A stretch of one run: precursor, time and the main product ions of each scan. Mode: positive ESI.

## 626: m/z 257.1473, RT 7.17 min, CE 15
{"mzs": [106.041, 123.853, 125.851, 132.027, 140.068, 140.110, 141.938, 149.888, 155.903, 159.117, 177.997, 184.853, 194.766, 198.226, 203.830, 211.792, 215.972, 216.038, 231.751, 250.939, 252.176, 254.792],
 "intensities": [5, 5, 5, 12, 100, 7, 8, 5, 5, 7, 6, 4, 5, 5, 5, 5, 5, 6, 7, 13, 4, 6]}

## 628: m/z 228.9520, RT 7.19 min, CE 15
{"mzs": [173.972, 179.976, 184.122, 194.954, 221.185],
 "intensities": [49, 100, 45, 36, 92]}

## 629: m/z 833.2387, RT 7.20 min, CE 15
{"mzs": [207.034, 208.034, 216.883, 221.087, 267.000, 268.003, 281.050, 282.049, 283.052, 341.018, 341.671, 342.014, 355.069, 355.079, 356.068, 357.073, 400.985, 426.428, 430.094, 437.383, 579.115, 790.299],
 "intensities": [17, 13, 13, 66, 33, 10, 60, 22, 16, 17, 12, 23, 100, 16, 74, 33, 11, 11, 10, 11, 23, 15]}

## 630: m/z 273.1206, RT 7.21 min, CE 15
{"mzs": [108.014, 112.051, 121.140, 128.062, 135.030, 156.045, 158.042, 174.024, 175.008, 177.051, 178.034, 191.043, 191.995, 193.018, 194.082, 209.047, 211.030, 235.028, 248.054, 258.036],
 "intensities": [10, 10, 19, 11, 26, 100, 20, 15, 10, 13, 10, 9, 24, 15, 12, 15, 27, 56, 21, 10]}

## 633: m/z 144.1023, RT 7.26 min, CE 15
{"mzs": [102.055, 105.984, 133.013, 144.099, 144.104],
 "intensities": [22, 11, 14, 77, 100]}

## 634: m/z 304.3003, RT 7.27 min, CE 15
{"mzs": [105.073, 148.112, 154.016, 158.103, 161.094, 168.925, 174.037, 175.047, 212.234, 212.241, 213.246, 219.124, 221.187, 239.728, 240.114, 240.246, 243.035, 249.160, 261.142, 262.178, 267.045, 304.301],
 "intensities": [12, 11, 22, 20, 10, 12, 13, 21, 90, 100, 18, 11, 24, 16, 25, 13, 16, 23, 38, 15, 13, 69]}

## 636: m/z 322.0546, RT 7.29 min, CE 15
{"mzs": [123.064, 147.002, 147.068, 188.090, 211.146, 221.183, 248.994, 250.966, 262.960, 265.018, 267.000, 267.023, 273.801, 279.187, 281.049, 294.281],
 "intensities": [51, 28, 39, 28, 52, 39, 21, 33, 28, 75, 25, 22, 34, 42, 100, 28]}

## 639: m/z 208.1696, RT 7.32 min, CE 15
{"mzs": [105.070, 108.080, 113.948, 134.059, 151.100, 162.090, 162.096, 163.102, 167.109, 176.104, 176.110, 177.108, 177.117, 178.120, 178.126, 192.052, 192.131, 192.139, 193.143, 193.151, 194.149, 208.170],
 "intensities": [9, 11, 6, 17, 11, 12, 21, 9, 8, 11, 22, 19, 7, 8, 36, 11, 15, 100, 30, 22, 16, 99]}

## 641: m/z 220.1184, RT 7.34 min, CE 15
{"mzs": [104.105, 104.110, 116.052, 117.899, 130.063, 146.073, 151.125, 158.079, 161.078, 163.124, 167.153, 174.057, 179.152, 184.098, 191.006, 207.026, 207.035, 210.015, 216.079],
 "intensities": [100, 58, 17, 29, 33, 23, 18, 17, 17, 27, 20, 29, 23, 27, 49, 18, 25, 39, 29]}

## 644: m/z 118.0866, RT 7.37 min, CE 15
{"mzs": [101.879, 103.890, 105.851, 106.139, 118.087],
 "intensities": [2, 1, 1, 1, 100]}

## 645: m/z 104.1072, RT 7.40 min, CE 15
{"mzs": [103.794, 104.108],
 "intensities": [10, 100]}

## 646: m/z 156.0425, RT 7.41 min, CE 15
{"mzs": [117.072, 118.615, 124.861],
 "intensities": [100, 91, 73]}

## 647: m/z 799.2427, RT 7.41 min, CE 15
{"mzs": [184.069, 184.076, 260.170, 278.962, 363.265, 425.254, 439.169, 459.918, 499.192, 515.901, 551.111, 559.870, 565.866, 583.974, 593.916, 600.411, 602.980, 625.806, 627.065, 661.286, 678.191, 771.681],
 "intensities": [85, 33, 38, 44, 50, 40, 33, 33, 48, 42, 40, 31, 50, 48, 71, 50, 31, 100, 31, 60, 31, 40]}

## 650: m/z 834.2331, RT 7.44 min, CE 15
{"mzs": [147.066, 221.083, 223.081, 225.044, 266.997, 267.997, 268.999, 273.216, 281.049, 281.057, 282.051, 341.018, 355.068, 356.067, 356.073, 357.064, 357.071, 401.983, 429.092, 499.504, 674.664, 820.089],
 "intensities": [26, 35, 43, 19, 60, 26, 35, 19, 63, 37, 51, 28, 100, 61, 85, 51, 42, 25, 23, 29, 19, 24]}

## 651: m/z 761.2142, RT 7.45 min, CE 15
{"mzs": [151.042, 184.072, 207.031, 207.039, 208.036, 221.081, 223.079, 245.816, 281.050, 281.056, 282.052, 282.222, 283.050, 327.970, 341.017, 342.020, 343.013, 355.072, 379.953, 451.091, 608.397, 711.730],
 "intensities": [26, 98, 40, 34, 20, 25, 19, 20, 100, 33, 60, 20, 29, 26, 34, 19, 72, 25, 19, 22, 36, 20]}

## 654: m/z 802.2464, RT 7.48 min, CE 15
{"mzs": [128.953, 184.075, 465.795, 481.334, 522.364, 574.064, 582.991, 589.360, 593.293, 598.195, 632.969, 654.715, 665.423, 665.686, 666.404, 680.606, 691.431, 708.456, 738.427, 774.635, 792.995, 796.549],
 "intensities": [28, 100, 31, 29, 29, 28, 34, 32, 28, 44, 25, 34, 34, 22, 34, 31, 22, 33, 34, 48, 52, 25]}

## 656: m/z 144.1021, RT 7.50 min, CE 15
{"mzs": [100.048, 101.988, 102.052, 104.961, 112.104, 113.030, 113.900, 120.896, 120.976, 124.960, 129.982, 141.052, 144.102],
 "intensities": [8, 7, 8, 5, 6, 6, 9, 4, 6, 5, 8, 6, 100]}

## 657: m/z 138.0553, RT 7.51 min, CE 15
{"mzs": [122.023, 135.406, 138.056],
 "intensities": [7, 8, 100]}

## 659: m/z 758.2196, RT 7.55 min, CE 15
{"mzs": [147.066, 184.074, 207.030, 207.035, 208.028, 221.087, 222.086, 281.051, 282.053, 283.055, 287.008, 326.962, 326.968, 341.018, 342.018, 355.069, 356.068, 359.033, 415.038, 417.034, 429.087, 758.223],
 "intensities": [19, 24, 7, 12, 6, 28, 8, 100, 25, 7, 6, 10, 15, 55, 22, 18, 7, 6, 8, 6, 13, 7]}

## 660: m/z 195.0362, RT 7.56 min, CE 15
{"mzs": [107.051, 108.071, 109.040, 116.965, 116.968, 122.982, 124.022, 133.049, 141.028, 152.051, 177.145, 181.171, 183.033],
 "intensities": [20, 20, 27, 51, 100, 21, 56, 44, 33, 23, 31, 27, 21]}

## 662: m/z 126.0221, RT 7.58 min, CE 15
{"mzs": [102.743, 103.340, 105.711, 107.714, 109.230, 114.763, 117.419, 117.493, 118.854, 120.606, 124.182],
 "intensities": [39, 84, 33, 78, 53, 75, 33, 41, 73, 100, 39]}

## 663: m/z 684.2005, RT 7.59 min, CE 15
{"mzs": [147.066, 149.044, 185.959, 207.032, 221.081, 221.087, 222.086, 225.043, 266.996, 268.003, 281.052, 324.987, 341.018, 342.016, 342.027, 343.018, 355.070, 357.066, 400.982, 429.093, 431.085, 684.203],
 "intensities": [24, 16, 10, 40, 18, 19, 12, 10, 23, 10, 19, 16, 100, 19, 10, 12, 36, 11, 12, 29, 16, 17]}

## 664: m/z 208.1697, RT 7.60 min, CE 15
{"mzs": [137.077, 148.076, 149.084, 162.093, 163.097, 163.104, 165.090, 165.140, 172.027, 176.105, 176.109, 177.110, 177.117, 178.122, 179.120, 192.138, 193.145, 193.150, 194.151, 194.171, 208.167, 208.173],
 "intensities": [8, 9, 4, 36, 10, 3, 4, 3, 3, 12, 6, 6, 6, 26, 7, 100, 71, 20, 4, 5, 52, 50]}

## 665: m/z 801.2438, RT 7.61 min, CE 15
{"mzs": [107.076, 168.928, 184.072, 210.259, 223.996, 258.226, 364.910, 370.854, 456.328, 491.893, 527.878, 569.700, 601.865, 612.858, 623.915, 644.253, 658.473, 669.138, 676.814, 680.954, 729.936, 755.336],
 "intensities": [52, 38, 64, 48, 36, 41, 100, 46, 39, 43, 74, 43, 36, 36, 52, 38, 69, 43, 66, 52, 84, 48]}

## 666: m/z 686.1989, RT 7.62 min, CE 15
{"mzs": [147.066, 185.961, 209.031, 221.083, 222.084, 233.231, 266.999, 268.000, 341.017, 342.014, 342.024, 343.012, 343.019, 344.011, 355.064, 356.070, 357.072, 358.072, 402.980, 429.089, 430.094, 431.086],
 "intensities": [55, 71, 56, 68, 37, 37, 67, 32, 100, 90, 47, 49, 83, 34, 44, 42, 34, 38, 39, 42, 44, 38]}

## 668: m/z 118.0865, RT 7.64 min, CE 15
{"mzs": [104.997, 107.147, 107.982, 115.147, 118.086],
 "intensities": [8, 5, 7, 4, 100]}

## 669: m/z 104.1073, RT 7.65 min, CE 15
{"mzs": [103.043, 104.107],
 "intensities": [21, 100]}

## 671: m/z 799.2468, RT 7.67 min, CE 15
{"mzs": [148.005, 185.959, 201.932, 283.266, 310.981, 348.231, 348.926, 423.368, 435.985, 444.289, 473.941, 480.415, 489.922, 490.919, 502.355, 535.929, 564.022, 577.533, 578.922, 589.249, 667.692, 780.733],
 "intensities": [34, 19, 100, 23, 19, 23, 39, 20, 30, 30, 25, 43, 24, 19, 20, 51, 20, 44, 24, 25, 22, 28]}

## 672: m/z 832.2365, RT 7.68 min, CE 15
{"mzs": [148.067, 149.045, 185.961, 207.030, 221.085, 222.081, 266.999, 281.050, 282.054, 283.048, 326.966, 332.955, 341.019, 342.016, 343.015, 355.071, 356.068, 357.068, 400.991, 415.042, 504.108, 577.123],
 "intensities": [6, 8, 7, 19, 71, 6, 38, 63, 10, 7, 11, 26, 18, 11, 8, 100, 32, 19, 7, 7, 5, 6]}

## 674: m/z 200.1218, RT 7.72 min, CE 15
{"mzs": [101.924, 104.105, 114.016, 114.143, 118.146, 119.994, 126.025, 127.029, 128.023, 132.055, 141.049, 141.118, 142.051, 143.041, 147.121, 162.009, 163.956, 173.085, 175.851, 182.119, 183.211, 192.824],
 "intensities": [5, 6, 5, 19, 5, 5, 53, 8, 11, 5, 100, 5, 15, 7, 7, 11, 5, 4, 5, 11, 29, 5]}

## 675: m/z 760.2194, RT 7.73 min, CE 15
{"mzs": [147.067, 149.042, 184.072, 221.086, 222.088, 281.052, 282.048, 282.056, 283.049, 284.049, 327.961, 341.017, 342.019, 343.017, 355.066, 357.066, 416.038, 417.031, 430.091, 431.082, 503.112, 629.682],
 "intensities": [39, 11, 34, 60, 14, 100, 29, 21, 58, 10, 12, 25, 39, 12, 20, 24, 15, 14, 23, 11, 11, 10]}

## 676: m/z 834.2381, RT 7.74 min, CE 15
{"mzs": [147.069, 149.046, 207.032, 221.081, 221.089, 223.081, 255.256, 267.001, 269.001, 281.052, 282.052, 283.050, 299.060, 332.340, 341.019, 355.069, 356.071, 357.063, 357.072, 358.074, 791.446, 834.246],
 "intensities": [29, 17, 33, 62, 18, 32, 21, 52, 22, 83, 41, 27, 19, 17, 33, 100, 56, 23, 20, 18, 16, 28]}

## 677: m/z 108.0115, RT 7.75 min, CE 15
{"mzs": [102.159],
 "intensities": [100]}

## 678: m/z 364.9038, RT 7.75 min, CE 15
{"mzs": [129.053, 143.088, 152.053, 153.072, 184.074, 186.100, 201.933, 211.065, 227.107, 243.891, 254.162, 261.092, 263.131, 264.081, 290.100, 296.297, 312.181, 320.247, 324.983, 325.989, 351.228, 355.332],
 "intensities": [64, 79, 43, 36, 69, 56, 79, 59, 49, 62, 85, 87, 100, 59, 67, 59, 62, 36, 64, 46, 59, 87]}

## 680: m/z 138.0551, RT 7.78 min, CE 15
{"mzs": [108.063, 112.129, 114.037, 114.984, 119.061, 121.040, 123.093, 125.114, 135.124, 138.055],
 "intensities": [8, 3, 3, 7, 3, 7, 5, 7, 4, 100]}

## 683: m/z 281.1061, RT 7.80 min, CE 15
{"mzs": [125.014, 126.024, 127.031, 137.018, 144.047, 145.050, 151.033, 152.036, 162.970, 176.034, 178.042, 179.046, 194.039, 201.045, 202.046, 202.778, 204.198, 237.117, 237.225, 248.989, 250.968, 262.185],
 "intensities": [6, 16, 18, 8, 18, 7, 48, 14, 7, 8, 100, 26, 19, 7, 7, 7, 6, 19, 8, 8, 8, 6]}

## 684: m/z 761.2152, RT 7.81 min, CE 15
{"mzs": [147.064, 201.932, 201.939, 207.030, 207.035, 208.032, 221.090, 223.082, 265.020, 281.051, 282.051, 283.044, 283.053, 284.048, 328.966, 341.015, 342.015, 343.014, 345.014, 356.069, 417.037, 505.100],
 "intensities": [23, 17, 15, 14, 16, 16, 16, 14, 14, 100, 30, 42, 12, 45, 14, 12, 27, 47, 18, 14, 21, 25]}

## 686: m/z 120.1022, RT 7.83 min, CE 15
{"mzs": [102.091, 103.088, 107.079, 108.928, 120.103],
 "intensities": [100, 15, 17, 8, 87]}

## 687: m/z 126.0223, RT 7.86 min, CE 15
{"mzs": [126.025],
 "intensities": [100]}

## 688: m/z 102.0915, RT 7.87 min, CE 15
{"mzs": [102.094],
 "intensities": [100]}

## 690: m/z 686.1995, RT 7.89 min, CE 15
{"mzs": [147.066, 185.960, 221.085, 266.997, 282.050, 310.963, 326.985, 341.015, 342.015, 343.018, 344.015, 355.065, 355.072, 357.067, 359.020, 402.982, 429.092, 430.081, 430.092, 431.089, 432.086, 584.367],
 "intensities": [51, 62, 71, 30, 28, 26, 35, 100, 26, 75, 33, 38, 35, 49, 37, 32, 25, 30, 55, 92, 24, 35]}

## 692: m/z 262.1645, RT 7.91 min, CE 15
{"mzs": [104.935, 109.937, 113.031, 114.986, 122.071, 123.076, 126.037, 128.020, 139.072, 144.048, 146.078, 150.033, 150.103, 163.156, 173.032, 191.240, 207.124, 215.123, 225.861, 229.283, 254.936, 262.165],
 "intensities": [8, 6, 6, 5, 100, 4, 9, 5, 5, 37, 9, 6, 4, 5, 5, 7, 4, 4, 6, 5, 5, 6]}

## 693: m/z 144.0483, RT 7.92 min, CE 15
{"mzs": [102.056, 103.953, 105.855, 113.030, 113.086, 115.027, 128.052, 144.048],
 "intensities": [31, 17, 40, 100, 17, 26, 26, 48]}

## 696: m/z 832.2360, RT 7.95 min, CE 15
{"mzs": [147.066, 207.031, 221.085, 222.080, 222.086, 266.998, 267.005, 267.998, 281.046, 281.052, 282.048, 283.047, 341.011, 341.018, 342.022, 355.070, 356.071, 357.070, 400.988, 415.035, 430.089, 832.237],
 "intensities": [27, 13, 42, 8, 10, 26, 13, 18, 29, 58, 10, 9, 9, 34, 11, 100, 38, 21, 11, 19, 9, 18]}

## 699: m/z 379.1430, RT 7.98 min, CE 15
{"mzs": [108.045, 109.054, 125.016, 126.023, 127.032, 129.029, 140.017, 152.072, 178.877, 189.048, 194.027, 234.072, 235.054, 249.070, 258.068, 258.074, 276.079, 277.083, 278.082, 335.149, 335.157, 336.156],
 "intensities": [13, 5, 7, 9, 64, 14, 6, 13, 4, 5, 6, 5, 4, 6, 10, 5, 100, 10, 4, 18, 8, 4]}

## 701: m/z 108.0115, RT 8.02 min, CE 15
{"mzs": [103.757],
 "intensities": [100]}

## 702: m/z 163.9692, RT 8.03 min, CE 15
{"mzs": [118.062, 119.050, 120.080, 136.098, 139.051, 145.062],
 "intensities": [100, 63, 61, 25, 33, 39]}

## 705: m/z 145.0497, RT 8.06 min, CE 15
{"mzs": [102.040, 102.056, 112.027, 113.021, 113.029, 114.018, 118.044, 118.898, 126.035, 126.039, 145.054],
 "intensities": [26, 80, 45, 27, 81, 18, 23, 100, 33, 15, 29]}

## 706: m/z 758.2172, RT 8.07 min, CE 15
{"mzs": [147.065, 149.044, 184.073, 207.031, 207.035, 221.083, 265.023, 266.998, 281.046, 281.052, 282.053, 283.042, 283.049, 326.964, 341.018, 342.019, 343.015, 355.072, 415.035, 429.094, 430.085, 503.108],
 "intensities": [14, 18, 33, 18, 8, 41, 9, 20, 51, 100, 39, 8, 8, 15, 42, 8, 25, 21, 14, 8, 15, 24]}

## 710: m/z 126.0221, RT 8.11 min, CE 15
{"mzs": [104.912, 108.851, 108.863, 113.864, 113.957, 118.936, 122.137, 123.067, 126.024],
 "intensities": [32, 80, 36, 100, 25, 50, 33, 71, 25]}

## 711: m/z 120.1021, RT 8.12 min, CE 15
{"mzs": [102.092, 120.100],
 "intensities": [100, 11]}

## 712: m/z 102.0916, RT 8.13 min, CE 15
{"mzs": [102.092],
 "intensities": [100]}

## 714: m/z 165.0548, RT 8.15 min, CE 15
{"mzs": [108.011, 119.050, 119.086, 120.056, 124.040, 126.022, 136.073, 150.034],
 "intensities": [35, 82, 84, 60, 81, 55, 63, 100]}

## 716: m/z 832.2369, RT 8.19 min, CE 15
{"mzs": [147.067, 207.034, 221.085, 223.083, 266.994, 267.001, 281.050, 282.048, 282.056, 283.047, 324.986, 341.011, 341.019, 342.016, 343.014, 355.068, 356.070, 357.066, 357.074, 400.982, 402.980, 415.037],
 "intensities": [19, 12, 49, 7, 10, 13, 75, 7, 6, 8, 6, 8, 9, 7, 6, 100, 29, 6, 6, 11, 5, 18]}

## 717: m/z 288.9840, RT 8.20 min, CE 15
{"mzs": [127.040, 128.158, 148.994, 161.063, 161.954, 163.970, 164.202, 170.093, 181.979, 183.971, 192.112, 205.016, 205.943, 213.137, 220.956, 222.934, 231.112, 232.171, 244.167, 261.195, 274.217, 277.107],
 "intensities": [5, 43, 6, 11, 12, 100, 5, 11, 7, 5, 5, 7, 6, 11, 11, 8, 8, 6, 5, 5, 6, 10]}

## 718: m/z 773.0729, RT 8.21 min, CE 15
{"mzs": [148.004, 149.006, 189.832, 196.139, 201.934, 207.033, 273.018, 273.023, 274.017, 275.012, 397.951, 398.032, 399.033, 400.010, 400.027, 523.045, 636.496, 709.946, 743.988, 754.043, 754.680, 763.793],
 "intensities": [100, 4, 3, 5, 7, 3, 70, 19, 4, 9, 3, 59, 5, 3, 13, 26, 3, 4, 7, 5, 3, 4]}

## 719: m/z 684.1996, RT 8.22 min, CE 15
{"mzs": [147.066, 149.044, 185.960, 207.031, 221.085, 266.998, 267.999, 281.052, 310.960, 324.987, 341.014, 341.022, 342.017, 343.020, 355.071, 356.068, 429.082, 429.090, 430.087, 431.076, 431.087, 684.200],
 "intensities": [31, 25, 48, 78, 84, 58, 21, 56, 24, 45, 100, 72, 64, 27, 80, 25, 39, 85, 39, 21, 27, 41]}

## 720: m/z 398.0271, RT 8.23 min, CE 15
{"mzs": [144.068, 145.979, 147.991, 148.004, 149.985, 149.991, 158.009, 158.094, 166.003, 175.121, 185.102, 191.032, 228.172, 261.131, 269.263, 271.176, 273.003, 273.013, 275.004, 295.129, 306.171, 321.103],
 "intensities": [8, 6, 35, 44, 9, 11, 6, 8, 12, 12, 7, 40, 8, 6, 7, 9, 100, 14, 6, 7, 6, 8]}

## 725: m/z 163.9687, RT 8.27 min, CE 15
{"mzs": [101.006, 108.010, 109.064, 122.094, 124.024, 126.020, 138.063, 138.080, 146.099],
 "intensities": [83, 37, 100, 70, 43, 80, 52, 61, 54]}

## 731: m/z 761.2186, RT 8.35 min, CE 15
{"mzs": [147.065, 201.933, 207.033, 209.035, 221.083, 222.086, 267.001, 281.050, 282.047, 282.053, 283.049, 284.050, 326.965, 328.965, 341.015, 342.022, 343.011, 343.023, 355.075, 356.075, 417.035, 761.216],
 "intensities": [43, 13, 22, 16, 19, 26, 15, 100, 14, 27, 62, 13, 36, 19, 19, 22, 30, 19, 14, 28, 18, 30]}

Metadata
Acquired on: Waters SYNAPT G2-S
